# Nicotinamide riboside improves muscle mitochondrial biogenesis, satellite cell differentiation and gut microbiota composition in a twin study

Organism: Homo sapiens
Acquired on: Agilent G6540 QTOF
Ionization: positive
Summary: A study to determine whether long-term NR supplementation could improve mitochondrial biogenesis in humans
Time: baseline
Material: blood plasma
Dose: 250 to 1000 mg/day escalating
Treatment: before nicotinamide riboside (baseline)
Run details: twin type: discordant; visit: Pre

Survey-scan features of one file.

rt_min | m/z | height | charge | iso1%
2.67 | 226.129 | 4.4e2 | - | -
2.68 | 231.084 | 7.2e2 | - | -
2.68 | 162.127 | 5.4e2 | - | -
2.68 | 408.331 | 4.8e2 | - | -
2.70 | 309.295 | 6.0e2 | - | -
2.70 | 158.067 | 4.0e2 | - | -
2.70 | 141.103 | 3.9e2 | - | -
2.70 | 227.209 | 3.8e2 | - | -
2.70 | 629.505 | 3.7e2 | - | -
2.71 | 139.123 | 1.5e3 | - | -
2.71 | 497.140 | 4.8e2 | - | -
2.71 | 210.157 | 4.6e2 | - | -
2.71 | 155.118 | 4.3e2 | - | -
2.71 | 408.176 | 4.0e2 | - | -
2.72 | 381.340 | 7.0e2 | - | -
2.72 | 541.453 | 5.9e2 | - | -
2.72 | 111.091 | 4.0e2 | - | -
2.72 | 107.070 | 3.7e2 | - | -
2.73 | 628.499 | 8.6e2 | - | -
2.73 | 208.168 | 5.4e2 | - | -
2.74 | 181.168 | 4.5e2 | - | -
2.74 | 62.929 | 3.8e2 | - | -
2.74 | 260.871 | 3.7e2 | - | -
2.75 | 226.177 | 7.3e2 | - | -
2.75 | 484.402 | 5.2e2 | - | -
2.75 | 274.016 | 4.1e2 | - | -
2.75 | 334.138 | 3.8e2 | - | -
2.76 | 453.398 | 9.3e2 | - | -
2.76 | 199.127 | 6.3e2 | - | -
2.76 | 312.157 | 6.1e2 | - | -
2.76 | 585.473 | 4.9e2 | - | -
2.76 | 141.101 | 4.8e2 | - | -
2.76 | 131.162 | 4.2e2 | - | -
2.76 | 679.508 | 4.2e2 | - | -
2.76 | 364.143 | 4.0e2 | - | -
2.76 | 172.098 | 3.8e2 | - | -
2.78 | 318.189 | 6.8e2 | - | -
2.78 | 250.178 | 6.4e2 | - | -
2.78 | 243.206 | 5.4e2 | - | -
2.78 | 137.046 | 5.3e2 | - | -
2.78 | 111.055 | 5.2e2 | - | -
2.78 | 659.508 | 4.2e2 | - | -
2.78 | 137.070 | 3.7e2 | - | -
2.79 | 226.160 | 1.3e3 | - | -
2.79 | 708.497 | 6.0e2 | - | -
2.79 | 651.536 | 5.5e2 | 1 | 45
2.79 | 171.149 | 5.1e2 | - | -
2.79 | 236.939 | 4.6e2 | - | -
2.79 | 153.138 | 4.2e2 | - | -
2.80 | 933.549 | 4.0e2 | - | -
2.81 | 146.117 | 1.1e3 | - | -
2.81 | 282.279 | 7.7e2 | - | -
2.81 | 156.114 | 4.5e2 | - | -
2.81 | 210.161 | 4.1e2 | - | -
2.81 | 208.134 | 4.0e2 | - | -
2.81 | 153.103 | 3.9e2 | - | -
2.81 | 266.220 | 3.9e2 | - | -
2.82 | 114.055 | 9.5e2 | - | -
2.82 | 139.050 | 6.7e2 | - | -
2.82 | 931.527 | 5.6e2 | - | -
2.82 | 312.161 | 4.9e2 | - | -
2.83 | 627.534 | 1.8e3 | 1 | 35
2.83 | 158.118 | 1.4e3 | - | -
2.83 | 347.316 | 6.7e2 | - | -
2.83 | 625.520 | 6.4e2 | - | -
2.83 | 490.210 | 4.9e2 | - | -
2.83 | 325.200 | 4.6e2 | - | -
2.83 | 251.183 | 4.5e2 | - | -
2.84 | 336.316 | 1.1e3 | - | -
2.84 | 909.546 | 8.8e2 | - | -
2.84 | 469.390 | 6.8e2 | - | -
2.84 | 319.282 | 5.6e2 | - | -
2.84 | 150.126 | 5.1e2 | - | -
2.84 | 222.111 | 4.4e2 | - | -
2.84 | 211.144 | 3.9e2 | - | -
2.85 | 364.341 | 1.7e3 | 1 | 37
2.85 | 263.111 | 1.5e3 | - | -
2.85 | 167.074 | 1.1e3 | - | -
2.85 | 212.143 | 9.9e2 | - | -
2.85 | 241.127 | 6.0e2 | - | -
2.85 | 181.134 | 6.0e2 | - | -
2.85 | 193.142 | 5.2e2 | - | -
2.85 | 257.223 | 5.2e2 | - | -
2.86 | 180.102 | 8.3e2 | - | -
2.86 | 322.285 | 8.0e2 | - | -
2.86 | 234.222 | 6.3e2 | - | -
2.87 | 556.442 | 1.6e3 | - | -
2.87 | 391.283 | 6.7e2 | - | -
2.87 | 601.471 | 4.7e2 | - | -
2.87 | 173.129 | 4.0e2 | - | -
2.88 | 227.155 | 6.9e2 | - | -
2.88 | 272.234 | 6.6e2 | - | -
2.88 | 300.202 | 5.3e2 | - | -
2.88 | 528.434 | 4.1e2 | - | -
2.89 | 185.164 | 4.0e2 | - | -
2.90 | 266.223 | 6.7e2 | - | -
2.90 | 364.308 | 5.5e2 | - | -
2.90 | 422.347 | 4.9e2 | - | -
2.90 | 398.373 | 3.7e2 | - | -
2.91 | 623.502 | 7.0e2 | - | -
2.91 | 316.321 | 6.4e2 | - | -
2.91 | 266.174 | 4.4e2 | - | -
2.91 | 524.371 | 3.8e2 | - | -
2.92 | 276.196 | 1.3e3 | - | -
2.92 | 905.511 | 6.8e2 | 1 | 53
2.92 | 237.232 | 5.6e2 | - | -
2.92 | 80.947 | 4.6e2 | - | -
2.92 | 251.155 | 3.9e2 | - | -
2.92 | 142.098 | 3.8e2 | - | -
2.93 | 378.326 | 1.1e3 | - | -
2.93 | 527.439 | 9.3e2 | - | -
2.93 | 409.371 | 8.3e2 | - | -
2.93 | 707.491 | 7.6e2 | - | -
2.93 | 601.470 | 5.4e2 | - | -
2.93 | 155.118 | 4.9e2 | - | -
2.93 | 131.163 | 4.1e2 | - | -
2.94 | 615.486 | 8.2e2 | - | -
2.95 | 105.954 | 1.8e3 | - | -
2.95 | 227.175 | 1.4e3 | - | -
2.95 | 145.134 | 1.0e3 | - | -
2.95 | 881.513 | 5.9e2 | - | -
2.95 | 386.125 | 5.2e2 | - | -
2.95 | 628.494 | 5.1e2 | - | -
2.95 | 166.087 | 4.7e2 | - | -
2.95 | 214.182 | 4.1e2 | - | -
2.95 | 312.157 | 3.8e2 | - | -
2.96 | 377.326 | 1.2e3 | - | -
2.96 | 599.503 | 1.1e3 | 1 | 54
2.96 | 351.328 | 6.5e2 | - | -
2.96 | 541.449 | 6.2e2 | - | -
2.96 | 141.101 | 5.0e2 | - | -
2.96 | 137.070 | 4.3e2 | - | -
2.96 | 199.180 | 3.8e2 | - | -
2.97 | 224.176 | 4.5e2 | - | -
2.97 | 625.514 | 3.7e2 | - | -
2.98 | 286.141 | 6.3e2 | - | -
2.98 | 289.294 | 4.7e2 | - | -
2.98 | 107.069 | 4.1e2 | - | -
2.99 | 195.187 | 4.5e2 | - | -
3.00 | 710.206 | 4.1e2 | - | -
3.00 | 335.278 | 3.9e2 | - | -
3.00 | 283.175 | 3.9e2 | - | -
3.01 | 285.300 | 7.8e2 | - | -
3.01 | 628.500 | 6.0e2 | - | -
3.01 | 365.343 | 4.1e2 | - | -
3.02 | 212.144 | 8.4e2 | - | -
3.02 | 498.401 | 4.3e2 | - | -
3.02 | 265.117 | 4.1e2 | - | -
3.04 | 122.054 | 8.5e2 | - | -
3.04 | 322.283 | 6.1e2 | - | -
3.04 | 337.144 | 5.6e2 | - | -
3.04 | 585.481 | 4.3e2 | - | -
3.04 | 152.100 | 4.1e2 | - | -
3.05 | 181.168 | 6.0e2 | - | -
3.05 | 288.227 | 5.0e2 | - | -
3.05 | 157.170 | 4.6e2 | - | -
3.05 | 227.211 | 3.9e2 | - | -
3.06 | 256.174 | 6.5e2 | - | -
3.06 | 111.091 | 5.9e2 | - | -
3.06 | 659.515 | 5.1e2 | - | -
3.06 | 675.675 | 4.3e2 | - | -
3.07 | 145.985 | 6.5e2 | - | -
3.07 | 197.128 | 5.5e2 | - | -
3.07 | 231.171 | 5.2e2 | - | -
3.07 | 372.276 | 4.5e2 | - | -
3.07 | 356.080 | 4.0e2 | - | -
3.08 | 243.134 | 6.8e2 | - | -
3.08 | 158.067 | 5.5e2 | - | -
3.08 | 337.313 | 5.2e2 | - | -
3.08 | 369.347 | 4.1e2 | - | -
3.09 | 469.393 | 7.7e2 | - | -
3.09 | 109.075 | 6.4e2 | - | -
3.09 | 150.112 | 6.1e2 | - | -
3.09 | 210.161 | 5.4e2 | - | -
3.09 | 603.535 | 5.3e2 | 1 | 46
3.10 | 440.386 | 5.0e2 | - | -
3.10 | 312.160 | 4.4e2 | - | -
3.11 | 136.112 | 1.6e3 | - | -
3.11 | 425.364 | 8.5e2 | - | -
3.11 | 358.093 | 8.1e2 | - | -
3.11 | 157.134 | 6.8e2 | - | -
3.11 | 234.222 | 5.5e2 | - | -
3.11 | 119.090 | 5.4e2 | - | -
3.12 | 282.280 | 6.1e2 | - | -
3.12 | 251.185 | 4.5e2 | - | -
3.14 | 125.937 | 1.3e3 | - | -
3.14 | 199.129 | 6.8e2 | - | -
3.14 | 257.224 | 5.9e2 | - | -
3.15 | 86.909 | 1.4e3 | - | -
3.15 | 395.357 | 1.1e3 | - | -
3.15 | 196.145 | 4.7e2 | - | -
3.15 | 408.333 | 4.1e2 | - | -
3.16 | 237.231 | 5.3e2 | - | -
3.16 | 162.128 | 5.3e2 | - | -
3.16 | 572.458 | 5.1e2 | - | -
3.16 | 410.346 | 4.3e2 | - | -
3.17 | 391.343 | 5.9e2 | - | -
3.18 | 319.284 | 3.9e2 | - | -
3.18 | 498.397 | 3.9e2 | - | -
3.19 | 425.367 | 7.9e2 | - | -
